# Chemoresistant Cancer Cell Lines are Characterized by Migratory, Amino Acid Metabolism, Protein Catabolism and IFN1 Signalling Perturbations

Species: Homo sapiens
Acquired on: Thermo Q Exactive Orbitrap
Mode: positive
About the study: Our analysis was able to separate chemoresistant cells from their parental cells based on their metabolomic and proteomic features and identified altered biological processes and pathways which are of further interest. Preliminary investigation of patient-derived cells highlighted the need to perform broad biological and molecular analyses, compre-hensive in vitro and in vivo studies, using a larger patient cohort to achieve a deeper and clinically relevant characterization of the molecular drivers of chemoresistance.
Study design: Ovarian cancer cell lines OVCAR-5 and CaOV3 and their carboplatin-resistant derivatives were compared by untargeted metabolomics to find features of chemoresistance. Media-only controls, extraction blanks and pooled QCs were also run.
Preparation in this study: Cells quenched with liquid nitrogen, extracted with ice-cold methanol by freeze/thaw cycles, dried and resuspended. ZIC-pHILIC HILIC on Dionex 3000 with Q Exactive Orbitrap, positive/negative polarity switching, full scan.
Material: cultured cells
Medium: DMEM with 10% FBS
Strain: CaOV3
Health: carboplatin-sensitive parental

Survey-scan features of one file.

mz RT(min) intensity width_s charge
209.0921 10.39 4.8e7 14 1
219.0976 10.39 3.2e7 14 1
334.0931 10.39 1.6e7 11 1
241.0795 10.39 8.5e6 15 -
312.1111 10.42 4.9e7 14 1
340.2594 10.44 1.8e7 20 2
132.0853 10.45 1.1e7 11 -
130.0500 10.54 6.7e8 14 1
259.0924 10.54 2.7e8 11 1
171.0765 10.56 1.2e7 13 1
130.0864 10.59 1.7e7 11 1
162.0762 10.59 1.3e7 11 -
261.1444 10.63 4.8e7 32 1
302.1210 10.66 9.5e6 14 1
132.1213 10.71 1.2e7 14 -
132.1156 10.73 2.1e7 17 -
132.0631 10.74 1.0e7 8 -
118.0864 10.76 1.1e9 20 1
235.1653 10.76 6.7e7 13 1
132.1441 10.76 9.6e6 8 -
324.1102 10.79 1.3e7 13 1
132.1020 10.80 3.7e9 24 1
86.0965 10.80 2.2e8 22 1
133.0994 10.80 1.5e7 21 -
118.0950 10.80 8.5e6 19 -
118.0935 10.80 8.3e6 14 -
455.2049 10.82 8.7e6 12 -
132.0854 10.83 2.0e7 22 -
132.0609 10.83 9.5e6 16 -
132.0939 10.85 2.8e7 23 -
132.1185 10.89 1.5e7 5 -
132.0885 10.89 1.4e7 13 -
190.0824 10.95 1.6e7 12 -
367.1498 10.95 1.5e7 17 1
121.0721 10.97 1.2e7 8 -
189.0871 11.01 1.8e7 11 1
148.0606 11.01 1.1e7 8 -
147.0765 11.01 8.3e6 8 -
340.2594 11.04 5.1e7 63 2
454.3469 11.04 1.1e7 73 -
178.0863 11.04 9.8e6 13 -
373.2332 11.06 1.2e7 67 1
139.0503 11.07 2.3e7 12 1
150.0360 11.07 8.3e6 12 -
280.1390 11.10 9.7e7 15 1
253.0067 11.12 2.5e7 15 1
150.0459 11.12 1.8e7 14 -
361.1459 11.12 1.2e7 14 1
151.0619 11.13 1.2e8 15 -
302.1209 11.13 2.2e7 15 -
150.0485 11.13 1.9e7 13 -
150.0421 11.13 1.0e7 9 -
150.0584 11.18 2.3e9 15 -
133.0319 11.18 3.3e8 15 1
152.0542 11.18 1.1e8 15 1
104.0530 11.18 5.6e7 15 -
102.0551 11.18 8.3e6 14 -
156.0720 11.21 1.3e7 14 -
150.0785 11.21 1.2e7 15 -
150.0682 11.21 1.2e7 15 -
138.0551 11.25 2.8e7 13 1
86.0965 11.25 9.4e6 16 -
204.1344 11.31 1.9e7 19 -
148.0605 11.31 1.4e7 12 1
228.0980 11.31 8.6e6 15 -
409.1870 11.36 6.9e7 15 1
144.0809 11.36 1.0e7 18 1
159.0918 11.36 9.6e6 18 -
416.1849 11.36 8.8e6 18 1
205.0973 11.37 9.0e8 18 1
188.0707 11.37 3.3e8 17 1
212.0952 11.37 1.7e8 58 -
218.1282 11.37 2.1e7 18 -
146.0601 11.37 1.3e7 18 -
118.0653 11.37 1.1e7 17 1
192.1384 11.37 8.4e6 58 -
227.0791 11.40 1.3e7 26 -
204.0869 11.42 2.6e7 16 -
426.1871 11.42 1.5e7 13 1
222.0973 11.43 2.1e7 16 1
172.1333 11.46 1.3e7 17 -
213.0988 11.49 1.4e7 57 -
203.1393 11.56 1.1e7 23 -
214.0909 11.56 8.0e6 59 -
127.0504 11.65 1.1e7 14 1
470.3703 11.71 9.9e6 68 -
148.0969 11.72 1.0e8 14 1
324.8456 11.80 1.8e7 62 -
322.8474 11.80 1.3e7 63 1
326.8438 11.80 7.9e6 62 -
104.0708 11.81 3.5e7 15 -
130.0864 11.93 8.3e7 12 1
118.0773 12.05 2.0e7 7 -
118.0705 12.05 1.8e7 8 -
118.0979 12.05 1.5e7 8 -
118.1008 12.05 1.5e7 10 -
118.0776 12.07 1.6e7 19 -
296.0791 12.10 9.0e6 11 1
118.0522 12.10 8.8e6 11 -
119.0836 12.10 8.1e6 9 -
352.1714 12.13 1.4e7 13 -
118.0864 12.14 2.7e9 19 1
257.0744 12.14 3.1e7 15 1
124.1003 12.14 1.2e7 18 -
119.0837 12.14 9.7e6 9 -
172.1333 12.16 1.3e7 23 -
118.1189 12.19 7.6e6 7 -
118.0933 12.21 1.8e7 20 -
182.0483 12.24 1.0e7 15 -
116.0554 12.31 1.6e7 5 -
116.0605 12.33 1.6e7 17 -
116.0363 12.34 7.6e6 4 -
116.0794 12.37 2.1e7 22 -
116.1044 12.37 1.2e7 9 -
116.0708 12.40 3.6e9 22 1
231.1340 12.40 8.0e7 15 1
122.0846 12.40 4.3e7 21 -
138.0527 12.40 2.0e7 13 1
117.0681 12.40 1.4e7 20 -
219.0191 12.42 1.3e7 22 1
116.0641 12.45 2.0e7 20 -
327.1584 12.48 1.6e7 26 1
116.1018 12.49 8.8e6 12 -
158.0926 12.55 1.8e7 14 -
402.1442 12.55 1.6e7 23 1
103.9555 12.58 1.1e7 122 -
160.1334 12.61 1.1e8 16 1
162.1015 12.65 1.0e7 20 -
162.1125 12.68 1.7e9 20 1
146.1177 12.68 3.8e8 19 1
162.0984 12.71 1.1e7 21 -
276.1441 12.72 2.2e7 12 1
282.1183 12.72 9.6e6 14 1
146.0813 12.74 1.4e7 26 1
213.0988 12.74 1.1e7 15 1
133.0608 12.74 8.7e6 11 -
574.0945 12.77 1.1e7 11 1
182.0813 12.80 1.2e9 17 1
165.0547 12.80 1.2e8 17 1
136.0758 12.80 9.1e7 17 -
144.1021 12.80 2.4e7 24 -
119.0493 12.80 1.7e7 17 1
123.0442 12.81 3.2e7 17 1
204.0633 12.81 2.4e7 18 1
147.0441 12.81 1.6e7 17 -
344.1338 12.83 2.5e7 19 1
182.0646 12.83 1.0e7 15 -
137.0792 12.84 9.1e6 15 -
226.0452 12.86 1.3e7 23 -
182.0680 12.86 8.6e6 17 -
170.0926 12.89 6.0e7 50 1
166.0530 12.89 2.6e7 20 -
366.1158 12.90 1.2e7 20 -
188.0354 12.92 1.2e7 16 -
175.0579 12.93 2.8e7 19 -
337.0870 12.96 1.5e7 12 1
191.0292 12.98 2.4e7 14 1
350.0878 13.07 1.1e7 12 1
328.1060 13.08 2.7e7 13 1
173.0923 13.11 1.1e7 12 1
175.1079 13.13 4.9e7 12 1
227.1755 13.13 3.7e7 96 -
298.0955 13.16 2.7e7 15 1
326.8437 13.16 9.2e6 43 -
340.2594 13.19 5.9e7 42 2
235.9130 13.19 5.4e7 44 -
324.8456 13.19 2.1e7 44 -
349.1176 13.19 2.0e7 23 1
322.8474 13.19 1.4e7 44 -
148.0969 13.19 1.4e7 25 -
237.9112 13.22 1.3e7 41 1
145.9855 13.23 9.6e6 169 -
233.9149 13.25 5.8e7 43 -
247.0578 13.25 8.1e6 14 1
309.1293 13.26 1.5e7 22 1
259.0926 13.31 1.8e7 14 1
351.2504 13.34 1.2e7 35 2
104.0708 13.39 1.3e7 20 1
188.1031 13.40 3.6e7 19 1
117.0660 13.40 2.7e7 19 1
194.1025 13.40 9.5e6 32 -
166.0534 13.52 1.8e8 16 1
414.1403 13.54 1.2e7 18 1
203.0528 13.55 2.2e8 20 1
212.0952 13.55 1.3e8 44 -
188.0353 13.55 2.5e7 15 1
247.1401 13.55 2.0e7 15 1
180.0867 13.55 1.3e7 23 1
234.0771 13.57 6.3e7 22 1
233.1068 13.63 9.6e6 13 -
282.1182 13.64 1.2e8 15 1
304.1002 13.64 5.6e7 14 1
252.1078 13.64 3.8e7 14 1
274.0900 13.67 2.0e7 15 1
326.0819 13.67 1.1e7 15 -
258.1325 13.72 1.5e7 15 -
258.1471 13.72 1.2e7 3 -
258.1623 13.72 8.6e6 5 -
332.5621 13.73 1.2e7 26 -
258.0730 13.75 1.3e7 19 -
